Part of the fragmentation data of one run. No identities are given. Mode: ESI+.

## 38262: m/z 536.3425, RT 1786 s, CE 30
59.0599; 848
97.0648; 705
98.9636; 781
99.0441; 999
355.2685; 746

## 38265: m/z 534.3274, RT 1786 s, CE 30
59.0602; 999
88.1120; 883
99.0442; 796
113.0604; 862
193.0615; 760

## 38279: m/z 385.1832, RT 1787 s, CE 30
78.8741; 722
97.0640; 856
108.9595; 693
123.0417; 999
128.8483; 657
350.8271; 681

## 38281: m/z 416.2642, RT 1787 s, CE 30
66.1232; 476
75.5702; 451
88.1119; 999
123.0808; 567
151.3085; 434

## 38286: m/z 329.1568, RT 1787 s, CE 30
114.0295; 766
126.1237; 865
202.1217; 775
209.8564; 796
255.1193; 999

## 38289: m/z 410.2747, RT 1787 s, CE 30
60.0035; 956
85.8109; 759
97.0642; 999
121.5617; 757
151.6374; 803
185.6141; 768
237.8412; 828

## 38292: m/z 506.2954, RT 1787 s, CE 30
69.0018; 328
85.0649; 440
88.1120; 999
97.0644; 686
99.0436; 456
123.0803; 342
301.8736; 301
309.8481; 345

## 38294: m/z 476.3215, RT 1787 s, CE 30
55.1883; 641
59.4119; 580
69.4226; 563
88.1116; 999
95.1658; 693
237.6882; 657
257.1528; 750

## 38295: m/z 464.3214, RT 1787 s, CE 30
59.0604; 795
65.9404; 646
88.1115; 679
92.9945; 931
97.0640; 999
113.0597; 694
234.7928; 793

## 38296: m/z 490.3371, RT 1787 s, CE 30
57.9788; 466
59.0601; 625
74.0961; 619
88.1119; 999
97.0648; 611
113.0593; 484
118.9499; 518
339.0050; 430
472.9289; 560

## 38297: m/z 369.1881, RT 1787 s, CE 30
69.3435; 624
78.4902; 655
82.3969; 622
123.0806; 999
156.1678; 638
162.4241; 608
237.4797; 703
369.1893; 742

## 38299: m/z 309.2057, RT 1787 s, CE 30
55.3520; 999
187.5815; 880

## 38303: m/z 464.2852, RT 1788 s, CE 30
97.0644; 999
108.5316; 867
150.1886; 834
255.0738; 829

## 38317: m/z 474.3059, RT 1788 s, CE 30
52.0342; 413
59.0603; 540
63.9165; 437
88.1122; 999
102.1274; 503
143.1274; 377
156.1364; 407
157.8484; 457
178.9306; 407
434.9226; 456

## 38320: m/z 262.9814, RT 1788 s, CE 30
71.9264; 176
104.9923; 999
132.1389; 273
243.1160; 214

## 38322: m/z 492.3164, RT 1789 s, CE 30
59.0602; 893
74.0964; 610
88.1119; 999
135.9346; 530
218.9813; 525

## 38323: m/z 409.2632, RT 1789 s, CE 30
96.8756; 999
104.4962; 873
132.8088; 883
331.8776; 929

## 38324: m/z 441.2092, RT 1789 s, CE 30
51.2455; 999
139.2316; 883

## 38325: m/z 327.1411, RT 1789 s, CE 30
74.1285; 878
117.6884; 999
133.5130; 917
239.1983; 916
243.4389; 986

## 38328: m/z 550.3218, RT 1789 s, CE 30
76.0892; 849
85.0269; 791
101.4824; 999
105.3905; 843

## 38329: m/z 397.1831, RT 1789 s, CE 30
55.5352; 778
93.4899; 811
172.2867; 999
245.2754; 832
245.8582; 747
252.5862; 920
260.2223; 886

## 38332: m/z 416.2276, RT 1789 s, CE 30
74.0964; 541
85.0214; 431
88.1120; 999
102.1282; 505
123.0805; 427
294.8551; 472

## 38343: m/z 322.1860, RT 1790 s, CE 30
53.1287; 992
57.0583; 878
60.0832; 818
68.1390; 999

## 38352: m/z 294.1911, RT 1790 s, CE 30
70.4461; 999
129.5728; 962
193.1231; 933
209.6966; 992

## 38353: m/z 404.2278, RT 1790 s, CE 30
51.9047; 295
78.0561; 350
88.1116; 999
97.0645; 545
99.0443; 624
113.0593; 367

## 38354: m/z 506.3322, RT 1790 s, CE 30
88.1120; 999
97.0646; 571
99.0437; 655
111.0804; 440
119.8468; 394
137.0970; 350
235.8863; 333
257.7643; 305
411.3960; 327

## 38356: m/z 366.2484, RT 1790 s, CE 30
75.3452; 849
88.0879; 919
98.4477; 991
148.7554; 877
233.0317; 913
247.3746; 999
364.5290; 970

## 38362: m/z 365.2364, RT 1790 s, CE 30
51.2934; 954
59.0601; 951
96.3163; 957
96.8759; 999
145.0709; 894

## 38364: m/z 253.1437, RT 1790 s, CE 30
75.8060; 999
102.9803; 922
154.4295; 959
161.9361; 959

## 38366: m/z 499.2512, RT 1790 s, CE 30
59.0602; 999
86.9089; 840
235.2352; 977

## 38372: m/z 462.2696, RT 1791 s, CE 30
88.1121; 999
99.0444; 730
102.1273; 757
108.8832; 654
123.0805; 832
316.9869; 643

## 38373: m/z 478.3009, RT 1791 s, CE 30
61.0050; 415
88.1120; 999
97.0650; 598
99.0441; 576
113.0588; 579
180.9964; 461
259.2323; 477

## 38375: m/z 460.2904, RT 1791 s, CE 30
88.1120; 999
97.0645; 467
102.1278; 452
119.0854; 470

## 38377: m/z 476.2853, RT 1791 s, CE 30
61.9472; 461
88.1121; 999
97.0646; 481
109.8532; 491
295.2047; 486

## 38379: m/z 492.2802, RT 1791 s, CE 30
74.0964; 626
88.1119; 999
92.5774; 525
304.5569; 513

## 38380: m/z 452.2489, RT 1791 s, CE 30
112.0704; 932
132.9188; 999
345.3426; 972
374.7714; 999

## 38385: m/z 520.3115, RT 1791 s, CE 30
59.0601; 999
60.0302; 974
66.9416; 855
88.1119; 969
97.0645; 937
335.7044; 823

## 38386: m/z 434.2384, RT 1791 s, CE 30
74.0965; 442
88.1118; 999
97.0648; 400
115.1312; 268
123.0805; 331

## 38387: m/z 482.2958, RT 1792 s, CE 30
55.9263; 757
56.1256; 749
57.6358; 999
108.7535; 723
117.3297; 797
239.6082; 703

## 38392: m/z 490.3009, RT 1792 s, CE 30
59.0606; 483
67.9803; 300
82.9112; 305
88.1121; 999
97.0646; 468
126.0811; 330
133.1345; 314
296.8114; 346

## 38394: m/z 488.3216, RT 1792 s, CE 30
60.3921; 367
73.2598; 331
74.0961; 398
88.1120; 999
102.3137; 318
118.3158; 307
123.0801; 356
150.5055; 346
226.6250; 346
283.6000; 426

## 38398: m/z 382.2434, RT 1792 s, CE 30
50.9201; 951
54.0667; 895
220.7544; 999
234.8961; 978

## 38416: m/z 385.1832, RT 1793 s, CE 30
97.0646; 999
339.0843; 658
374.8575; 542

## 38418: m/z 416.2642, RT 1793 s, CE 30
57.0355; 270
74.0960; 392
88.1118; 999
91.9371; 305
95.0421; 292

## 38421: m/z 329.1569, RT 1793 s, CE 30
50.9809; 916
52.5185; 999
56.7747; 885
259.0315; 999

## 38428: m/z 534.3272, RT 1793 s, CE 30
59.0602; 999
64.0302; 752
70.9779; 683
79.0976; 743
88.1125; 712
295.0672; 739
299.0280; 763
323.7115; 787
528.8102; 852

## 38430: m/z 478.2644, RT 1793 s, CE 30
59.0605; 700
88.1127; 898
97.0648; 999
99.0437; 756
160.0451; 597
326.8752; 623

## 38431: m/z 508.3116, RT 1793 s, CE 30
64.8096; 733
88.1119; 947
91.4281; 737
201.3306; 999
362.8553; 902
428.4565; 897

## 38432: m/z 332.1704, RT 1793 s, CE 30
58.0517; 898
62.1013; 853
63.8777; 991
138.4029; 999

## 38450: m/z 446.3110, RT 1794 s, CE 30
88.1122; 999
113.8953; 318
179.7905; 296
205.9989; 283

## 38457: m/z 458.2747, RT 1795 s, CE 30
88.1119; 999
95.9180; 401
124.9952; 383
222.8111; 483
283.3279; 440
392.7225; 409

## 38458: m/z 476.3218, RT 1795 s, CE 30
88.1119; 999
101.0595; 745
160.0967; 810
160.1144; 752
187.0309; 657
288.8033; 605
431.2567; 665

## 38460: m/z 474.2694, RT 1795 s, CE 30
87.9976; 382
88.1123; 999
145.8503; 400
171.9107; 384
343.8927; 374
392.1638; 343
396.4016; 362

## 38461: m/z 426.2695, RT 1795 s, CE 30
51.0688; 423
88.1121; 999
90.0678; 431
101.0595; 425
126.1422; 433
162.8045; 406

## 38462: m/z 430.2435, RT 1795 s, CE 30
61.0490; 310
88.1121; 999
205.8571; 356
217.1954; 290

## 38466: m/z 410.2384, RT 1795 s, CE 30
88.7697; 833
90.9967; 921
101.7151; 767
123.0809; 999
148.9014; 891

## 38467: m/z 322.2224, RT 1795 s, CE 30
111.0803; 959
111.8575; 999
283.7742; 849
301.7990; 959

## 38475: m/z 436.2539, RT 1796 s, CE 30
60.0345; 861
94.9076; 882
99.0440; 903
115.0749; 999
432.7984; 913

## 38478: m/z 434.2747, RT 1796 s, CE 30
74.0965; 642
88.1119; 999
99.0440; 622
412.9841; 393

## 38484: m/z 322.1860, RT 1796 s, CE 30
57.5155; 723
63.5113; 763
99.0440; 777
121.5430; 999

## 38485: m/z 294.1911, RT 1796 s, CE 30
64.0713; 999
90.0258; 895
217.9267; 981
229.8573; 986
241.0435; 948
264.0107; 916

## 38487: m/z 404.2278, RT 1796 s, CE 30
64.9880; 237
88.1120; 999
97.0647; 396
99.0436; 317

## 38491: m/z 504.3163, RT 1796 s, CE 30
85.6942; 338
86.6458; 376
88.1120; 999
163.1371; 385
237.4946; 419
257.5364; 371
293.8534; 414

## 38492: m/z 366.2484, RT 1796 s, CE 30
170.3145; 999
265.5667; 996

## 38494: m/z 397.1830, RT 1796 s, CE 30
87.9262; 701
187.2183; 713
201.1217; 751
209.0789; 999
234.8886; 799
363.4021; 731

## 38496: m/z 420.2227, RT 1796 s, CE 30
59.0602; 731
88.1126; 625
99.0443; 999
110.0068; 790
113.0602; 739

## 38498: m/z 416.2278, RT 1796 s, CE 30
81.0646; 353
88.1121; 999
99.0434; 517
115.1017; 454
189.8631; 342

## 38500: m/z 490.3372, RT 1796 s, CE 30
63.9962; 362
74.0964; 413
87.8662; 385
88.1120; 999
99.0443; 501
102.1274; 375
123.0809; 487
312.1519; 358
312.9626; 340
435.6931; 368
443.8029; 331

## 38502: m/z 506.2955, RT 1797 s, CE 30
59.0605; 515
88.1120; 999
99.0440; 845
227.1520; 483

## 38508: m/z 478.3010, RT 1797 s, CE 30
59.0601; 678
88.1119; 812
97.0649; 999
99.0442; 533
221.9327; 437
237.0683; 469
308.3185; 624
357.9490; 518

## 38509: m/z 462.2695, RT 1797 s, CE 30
88.1121; 999
97.0652; 474
99.0437; 717
102.1280; 993
115.0751; 463
123.0813; 805
153.0927; 479

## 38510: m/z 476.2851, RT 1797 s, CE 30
59.0603; 999
62.0711; 822
88.1119; 972
127.0866; 750
234.2164; 707

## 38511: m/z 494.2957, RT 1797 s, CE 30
82.8849; 706
97.0648; 999
115.0760; 702
124.8410; 571
197.7702; 683

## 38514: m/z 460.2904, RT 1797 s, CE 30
88.1120; 999
119.0846; 831
133.8775; 838
200.2295; 791

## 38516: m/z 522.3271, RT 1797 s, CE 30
90.3599; 614
97.0646; 999
99.0436; 844
109.1796; 754
123.0801; 776
146.5076; 787

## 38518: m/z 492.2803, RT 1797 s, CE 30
74.0965; 539
76.0298; 516
88.1119; 999
113.0591; 557
223.1194; 494
258.7155; 497

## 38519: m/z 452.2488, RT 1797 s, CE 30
113.0968; 999
167.1385; 919
276.3161; 990
350.6893; 999

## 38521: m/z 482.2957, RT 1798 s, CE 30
97.7745; 789
99.0442; 999
147.3025; 825
268.6702; 752
317.0647; 823

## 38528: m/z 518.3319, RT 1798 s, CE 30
58.2074; 510
66.2953; 480
71.3236; 510
88.1121; 999
219.9061; 541
243.7260; 567
244.4061; 473

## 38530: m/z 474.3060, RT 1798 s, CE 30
74.0965; 721
88.1118; 999
222.7894; 590
389.1886; 549

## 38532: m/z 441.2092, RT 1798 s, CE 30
59.0605; 999
70.2748; 702
124.3200; 869
266.5781; 782
275.5056; 787

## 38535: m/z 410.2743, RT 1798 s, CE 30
97.0649; 967
101.0599; 999
130.0826; 832
331.7245; 875

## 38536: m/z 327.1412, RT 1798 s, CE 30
52.2371; 813
122.3813; 802
126.9679; 814
137.0561; 999
242.5478; 859
253.5204; 773

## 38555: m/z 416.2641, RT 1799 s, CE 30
59.0605; 305
74.0965; 341
88.1119; 999
169.0856; 269

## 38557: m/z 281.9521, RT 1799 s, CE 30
99.9827; 155
104.9921; 999
131.1402; 163

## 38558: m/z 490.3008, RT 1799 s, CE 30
62.1235; 309
64.2994; 325
83.1561; 287
88.1120; 999
111.4138; 260
116.7938; 307
161.7325; 311
337.1767; 331

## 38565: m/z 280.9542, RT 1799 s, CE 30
74.4536; 171
104.9923; 999
150.0267; 210
272.4746; 190

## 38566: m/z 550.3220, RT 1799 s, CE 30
192.0334; 812
241.0717; 999
341.8573; 813
388.3886; 930

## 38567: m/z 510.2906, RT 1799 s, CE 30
62.0135; 878
64.8149; 999
94.6140; 896
106.4687; 814
123.5913; 845
161.8268; 861
194.7506; 870

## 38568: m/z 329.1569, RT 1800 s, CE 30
65.4622; 603
66.6269; 615
72.2812; 667
73.3711; 611
79.1497; 608
125.1413; 706
197.0791; 999
243.6940; 652
308.7646; 630

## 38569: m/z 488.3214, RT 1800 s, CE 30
65.7045; 596
76.8053; 527
88.1122; 999
234.5226; 657
381.6160; 702

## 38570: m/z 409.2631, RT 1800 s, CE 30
58.8041; 820
177.8276; 999

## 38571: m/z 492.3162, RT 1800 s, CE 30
74.0968; 755
97.0644; 918
111.0801; 771
344.0923; 718
363.1710; 999

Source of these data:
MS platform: Thermo Orbitrap ID-X Tribrid
Method: positive mode lipidomics, C18
Run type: pooled QC
Run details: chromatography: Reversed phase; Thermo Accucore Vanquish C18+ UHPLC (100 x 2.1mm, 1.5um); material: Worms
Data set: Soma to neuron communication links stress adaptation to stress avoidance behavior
